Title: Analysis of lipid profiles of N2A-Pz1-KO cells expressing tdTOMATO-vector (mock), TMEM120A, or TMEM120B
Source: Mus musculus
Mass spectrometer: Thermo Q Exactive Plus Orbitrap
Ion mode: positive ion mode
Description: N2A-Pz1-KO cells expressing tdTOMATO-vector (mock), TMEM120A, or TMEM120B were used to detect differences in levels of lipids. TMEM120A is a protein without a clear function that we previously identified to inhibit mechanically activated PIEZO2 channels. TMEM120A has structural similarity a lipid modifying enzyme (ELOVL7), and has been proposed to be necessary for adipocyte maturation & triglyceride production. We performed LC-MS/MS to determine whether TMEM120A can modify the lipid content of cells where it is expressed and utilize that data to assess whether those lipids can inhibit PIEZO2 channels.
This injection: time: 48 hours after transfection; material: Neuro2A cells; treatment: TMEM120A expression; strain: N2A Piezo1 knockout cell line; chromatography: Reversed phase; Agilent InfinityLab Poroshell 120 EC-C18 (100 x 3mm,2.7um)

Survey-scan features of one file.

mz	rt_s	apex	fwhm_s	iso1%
434.311	1051	1.2e5	325	-
651.606	1051	1.1e5	10	-
883.841	1052	2.6e5	11	-
944.862	1052	1.6e5	16	-
544.457	1052	9.9e4	19	-
1010.894	1052	9.7e4	19	-
745.755	1052	9.0e4	10	-
1026.994	1052	4.7e5	11	76
520.436	1052	2.4e5	294	49
687.676	1052	1.2e5	7	-
958.914	1052	1.1e5	9	62
402.227	1052	1.1e5	19	-
696.606	1052	9.7e4	7	-
824.805	1053	4.9e5	15	58
885.786	1053	3.2e5	15	-
386.377	1053	3.1e5	13	-
313.288	1053	3.0e5	13	-
689.692	1053	2.2e5	16	48
852.827	1053	2.1e5	12	-
679.625	1053	1.9e5	18	-
500.371	1053	1.8e5	451	30
301.288	1053	1.3e5	11	-
964.925	1053	3.7e5	12	71
478.389	1053	2.8e5	427	-
458.420	1053	1.9e5	303	36
529.439	1053	1.3e5	271	-
679.690	1053	9.1e4	7	-
950.909	1054	3.7e5	11	-
502.410	1054	1.2e5	31	-
945.865	1054	1.1e5	13	-
991.944	1054	3.1e5	10	-
597.936	1054	2.9e5	399	-
977.928	1054	2.6e5	12	41
886.790	1054	2.2e5	12	36
893.792	1054	2.1e5	15	61
972.930	1054	1.2e5	12	64
369.577	1054	1.0e5	9	-
952.916	1054	9.1e4	11	-
851.824	1055	5.2e5	12	-
492.404	1055	3.4e5	289	-
487.392	1055	1.2e5	26	-
507.423	1055	1.2e5	6	-
990.940	1056	4.2e5	11	-
912.805	1056	3.8e5	13	-
992.947	1056	1.2e5	9	28
910.862	1056	9.3e4	11	-
696.664	1057	5.2e5	15	50
1016.956	1057	2.1e5	11	76
850.821	1057	8.8e5	13	-
976.925	1057	3.5e5	12	-
856.775	1057	1.2e5	11	-
938.821	1058	2.6e5	12	40
1002.941	1058	1.9e5	11	-
855.776	1058	1.2e5	9	-
694.648	1058	4.3e5	18	55
506.420	1058	2.3e5	419	-
961.897	1058	1.6e5	11	-
913.809	1058	1.2e5	12	22
881.792	1058	9.7e4	5	-
911.802	1059	5.5e5	12	-
968.884	1059	1.6e5	17	-
876.836	1059	5.1e5	13	70
937.818	1059	3.9e5	12	-
1003.944	1059	1.2e5	13	46
595.941	1059	1.0e5	14	-
963.833	1059	9.9e4	14	-
537.878	1061	2.4e5	358	-
969.887	1061	1.1e5	21	-
534.451	1061	1.1e5	310	-
449.330	1061	2.8e5	319	-
914.852	1063	5.0e5	16	64
383.366	1063	3.4e5	12	31
902.852	1063	1.2e5	16	-
661.589	1063	1.0e5	11	51
683.652	1063	1.2e5	12	-
656.633	1063	9.9e4	12	40
894.847	1065	2.0e5	18	73
868.857	1065	1.5e5	11	28
579.534	1065	1.4e5	13	-
964.867	1065	1.0e5	14	61
821.795	1066	8.9e5	12	59
984.893	1066	1.4e5	18	-
551.503	1066	1.4e5	11	42
566.558	1067	7.6e5	13	21
682.650	1067	1.8e5	12	-
538.527	1067	3.2e5	13	-
920.863	1068	2.8e5	17	68
509.492	1068	1.6e5	12	-
948.930	1069	8.4e5	13	-
591.570	1069	7.8e5	13	45
593.586	1069	1.9e5	13	-
985.898	1069	1.0e5	18	-
537.523	1070	7.9e5	13	-
893.871	1070	6.6e5	13	-
847.810	1070	6.3e5	12	62
947.882	1070	1.5e5	12	-
564.542	1070	1.8e5	13	-
605.549	1070	9.6e4	15	-
949.934	1071	6.0e5	13	38
563.539	1072	4.5e5	15	-
